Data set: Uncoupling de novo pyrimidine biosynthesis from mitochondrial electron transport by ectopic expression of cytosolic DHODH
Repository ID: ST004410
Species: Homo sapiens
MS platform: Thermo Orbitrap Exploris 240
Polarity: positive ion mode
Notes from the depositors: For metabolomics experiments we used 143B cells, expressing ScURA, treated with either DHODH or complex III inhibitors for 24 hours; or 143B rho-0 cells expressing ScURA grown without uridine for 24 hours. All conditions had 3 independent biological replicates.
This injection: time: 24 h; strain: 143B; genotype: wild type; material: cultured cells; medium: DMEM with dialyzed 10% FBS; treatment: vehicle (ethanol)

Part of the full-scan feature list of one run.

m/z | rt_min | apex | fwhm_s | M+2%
728.049 | 8.55 | 1.4e5 | 7 | -
175.096 | 8.55 | 9.9e4 | 366 | -
213.095 | 8.55 | 9.8e4 | 8 | -
193.134 | 8.55 | 9.1e4 | 17 | -
260.053 | 8.55 | 8.5e4 | 9 | -
204.095 | 8.55 | 7.7e4 | 8 | -
615.155 | 8.56 | 3.6e5 | 12 | -
206.091 | 8.56 | 2.6e5 | 13 | -
212.043 | 8.56 | 2.4e5 | 10 | -
204.081 | 8.56 | 2.0e5 | 12 | -
187.071 | 8.56 | 1.9e5 | 6 | -
274.092 | 8.56 | 1.4e5 | 14 | -
843.203 | 8.56 | 1.2e5 | 9 | -
313.176 | 8.56 | 9.5e4 | 23 | -
292.103 | 8.56 | 7.8e4 | 11 | -
262.103 | 8.58 | 1.9e5 | 15 | -
721.602 | 8.58 | 1.7e5 | 7 | -
646.045 | 8.58 | 8.7e4 | 11 | -
78.452 | 8.58 | 8.5e4 | 6 | -
60.044 | 8.58 | 7.9e4 | 12 | -
191.066 | 8.58 | 7.6e4 | 5 | -
324.059 | 8.59 | 2.6e5 | 12 | -
426.992 | 8.59 | 1.2e5 | 19 | -
730.012 | 8.59 | 1.2e5 | 6 | -
849.699 | 8.59 | 1.1e5 | 6 | -
784.053 | 8.59 | 9.4e4 | 17 | -
262.151 | 8.59 | 8.3e4 | 8 | -
279.159 | 8.59 | 8.0e4 | 20 | -
83.060 | 8.59 | 7.8e4 | 159 | -
850.117 | 8.61 | 2.6e5 | 7 | -
338.077 | 8.61 | 2.2e5 | 8 | -
777.651 | 8.61 | 2.0e5 | 9 | -
849.866 | 8.61 | 1.9e5 | 18 | -
277.140 | 8.61 | 1.2e5 | 8 | -
829.844 | 8.61 | 1.1e5 | 11 | -
450.019 | 8.61 | 9.0e4 | 11 | -
235.093 | 8.62 | 1.5e5 | 11 | -
843.119 | 8.62 | 7.6e4 | 6 | -
838.032 | 8.64 | 1.1e5 | 9 | -
706.799 | 8.64 | 9.0e4 | 13 | -
849.950 | 8.65 | 2.6e5 | 19 | -
837.030 | 8.65 | 8.5e4 | 13 | -
531.864 | 8.65 | 7.5e4 | 11 | -
849.783 | 8.67 | 1.9e5 | 8 | -
514.838 | 8.67 | 1.5e5 | 34 | -
204.134 | 8.67 | 1.1e5 | 9 | -
438.843 | 8.69 | 8.4e5 | 36 | -
556.794 | 8.69 | 1.3e5 | 24 | -
573.821 | 8.69 | 1.2e5 | 19 | -
353.921 | 8.69 | 1.2e5 | 36 | -
476.828 | 8.69 | 8.3e4 | 24 | -
706.513 | 8.70 | 3.1e5 | 18 | -
131.118 | 8.70 | 1.4e5 | 18 | -
784.570 | 8.70 | 8.5e4 | 8 | -
549.511 | 8.70 | 7.8e4 | 9 | -
433.887 | 8.72 | 6.1e5 | 32 | -
712.008 | 8.72 | 2.1e5 | 14 | -
766.932 | 8.72 | 2.0e5 | 15 | -
823.596 | 8.72 | 1.3e5 | 26 | -
232.140 | 8.72 | 1.0e5 | 10 | -
850.366 | 8.72 | 9.0e4 | 5 | -
776.802 | 8.72 | 7.6e4 | 20 | -
636.760 | 8.72 | 7.5e4 | 23 | -
706.227 | 8.73 | 6.2e5 | 22 | -
711.794 | 8.73 | 2.0e5 | 6 | -
221.077 | 8.73 | 1.6e5 | 11 | -
653.787 | 8.73 | 1.4e5 | 23 | -
766.469 | 8.73 | 9.7e4 | 9 | -
719.937 | 8.73 | 7.7e4 | 18 | -
706.083 | 8.75 | 6.1e5 | 26 | -
706.370 | 8.75 | 4.6e5 | 25 | -
712.080 | 8.75 | 3.3e5 | 9 | -
618.450 | 8.75 | 2.5e5 | 31 | -
830.592 | 8.75 | 2.5e5 | 17 | -
705.797 | 8.75 | 2.0e5 | 20 | -
712.151 | 8.75 | 1.9e5 | 9 | -
766.546 | 8.75 | 1.7e5 | 13 | -
618.575 | 8.75 | 1.6e5 | 15 | -
658.742 | 8.75 | 1.2e5 | 26 | -
618.199 | 8.76 | 8.0e5 | 25 | -
336.894 | 8.76 | 7.2e5 | 34 | -
618.325 | 8.76 | 4.5e5 | 24 | -
830.508 | 8.76 | 3.9e5 | 6 | -
830.342 | 8.76 | 2.2e5 | 7 | -
766.623 | 8.76 | 2.0e5 | 17 | -
190.957 | 8.76 | 1.4e5 | 23 | -
767.086 | 8.76 | 1.4e5 | 8 | -
712.366 | 8.76 | 1.2e5 | 9 | -
827.760 | 8.76 | 1.0e5 | 6 | -
338.886 | 8.76 | 7.2e4 | 28 | -
705.940 | 8.78 | 4.2e5 | 29 | -
766.700 | 8.78 | 2.9e5 | 18 | -
712.294 | 8.78 | 1.9e5 | 11 | -
767.009 | 8.78 | 1.6e5 | 19 | -
774.314 | 8.78 | 1.0e5 | 8 | -
823.429 | 8.78 | 1.0e5 | 17 | -
103.956 | 8.78 | 8.1e4 | 23 | -
618.074 | 8.79 | 1.0e6 | 23 | -
774.160 | 8.79 | 7.7e4 | 8 | -
630.196 | 8.79 | 7.0e4 | 16 | -
